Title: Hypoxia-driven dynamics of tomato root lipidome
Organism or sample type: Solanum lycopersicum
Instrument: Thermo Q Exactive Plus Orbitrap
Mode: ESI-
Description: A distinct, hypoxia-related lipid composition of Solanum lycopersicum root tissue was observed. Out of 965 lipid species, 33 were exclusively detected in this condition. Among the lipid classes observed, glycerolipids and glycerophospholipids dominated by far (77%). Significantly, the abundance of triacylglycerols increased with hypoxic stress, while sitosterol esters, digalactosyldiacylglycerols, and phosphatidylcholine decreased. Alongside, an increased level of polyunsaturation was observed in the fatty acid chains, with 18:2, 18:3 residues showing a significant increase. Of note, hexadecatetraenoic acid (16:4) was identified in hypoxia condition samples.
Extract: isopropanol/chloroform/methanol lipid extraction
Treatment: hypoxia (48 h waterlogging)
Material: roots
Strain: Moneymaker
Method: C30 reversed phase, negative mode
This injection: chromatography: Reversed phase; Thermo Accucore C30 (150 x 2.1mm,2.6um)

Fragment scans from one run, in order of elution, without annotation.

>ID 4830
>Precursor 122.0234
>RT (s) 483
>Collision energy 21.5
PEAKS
1) 54.9305 ... 5
2) 94.0281 ... 38
3) 122.0233 ... 100
//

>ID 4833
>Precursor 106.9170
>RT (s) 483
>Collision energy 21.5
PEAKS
1) 57.0792 ... 21
2) 65.9969 ... 45
3) 106.9169 ... 100
//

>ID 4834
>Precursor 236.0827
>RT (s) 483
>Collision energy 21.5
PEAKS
1) 68.8800 ... 8
2) 69.9529 ... 14
3) 69.9569 ... 94
4) 87.9240 ... 16
5) 91.9299 ... 12
6) 103.9187 ... 33
7) 145.9296 ... 18
8) 164.8841 ... 9
9) 174.0089 ... 37
10) 176.0239 ... 75
11) 178.0401 ... 100
12) 190.9280 ... 30
//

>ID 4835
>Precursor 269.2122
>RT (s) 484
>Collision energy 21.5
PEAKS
1) 89.0772 ... 6
2) 240.9044 ... 7
3) 269.2120 ... 100
//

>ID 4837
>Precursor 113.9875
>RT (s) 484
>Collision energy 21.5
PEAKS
1) 59.0487 ... 3
2) 68.9942 ... 100
3) 69.9976 ... 84
4) 97.9298 ... 43
5) 113.9876 ... 17
//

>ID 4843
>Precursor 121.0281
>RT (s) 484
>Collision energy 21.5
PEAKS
1) 56.9685 ... 2
2) 94.0282 ... 4
3) 100.9247 ... 2
4) 121.0281 ... 100
//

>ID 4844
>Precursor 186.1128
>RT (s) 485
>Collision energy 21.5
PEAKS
1) 89.9877 ... 2
2) 99.9243 ... 3
3) 116.9272 ... 3
4) 125.0958 ... 60
5) 139.8879 ... 5
6) 141.9038 ... 3
7) 142.8971 ... 7
8) 158.8919 ... 12
9) 186.1125 ... 100
//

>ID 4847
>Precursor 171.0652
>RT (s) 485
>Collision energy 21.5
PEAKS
1) 60.0812 ... 7
2) 83.0485 ... 12
3) 115.9191 ... 7
4) 127.0751 ... 100
5) 171.0652 ... 40
//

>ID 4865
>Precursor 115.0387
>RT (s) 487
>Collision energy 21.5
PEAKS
1) 68.9942 ... 9
2) 70.0790 ... 2
3) 70.0831 ... 9
4) 97.9298 ... 10
5) 99.9243 ... 100
6) 115.0385 ... 2
//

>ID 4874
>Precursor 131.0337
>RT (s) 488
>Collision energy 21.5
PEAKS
1) 63.0855 ... 4
2) 85.0640 ... 9
3) 87.0436 ... 34
4) 98.9376 ... 6
5) 99.9244 ... 36
6) 113.0226 ... 4
7) 113.9248 ... 100
8) 131.0335 ... 16
//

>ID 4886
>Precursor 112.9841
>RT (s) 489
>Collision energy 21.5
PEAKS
1) 68.9942 ... 100
2) 70.4448 ... 1
3) 70.4491 ... 1
4) 112.9842 ... 10
//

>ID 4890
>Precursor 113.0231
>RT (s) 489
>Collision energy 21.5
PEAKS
1) 59.0488 ... 1
2) 68.9942 ... 100
//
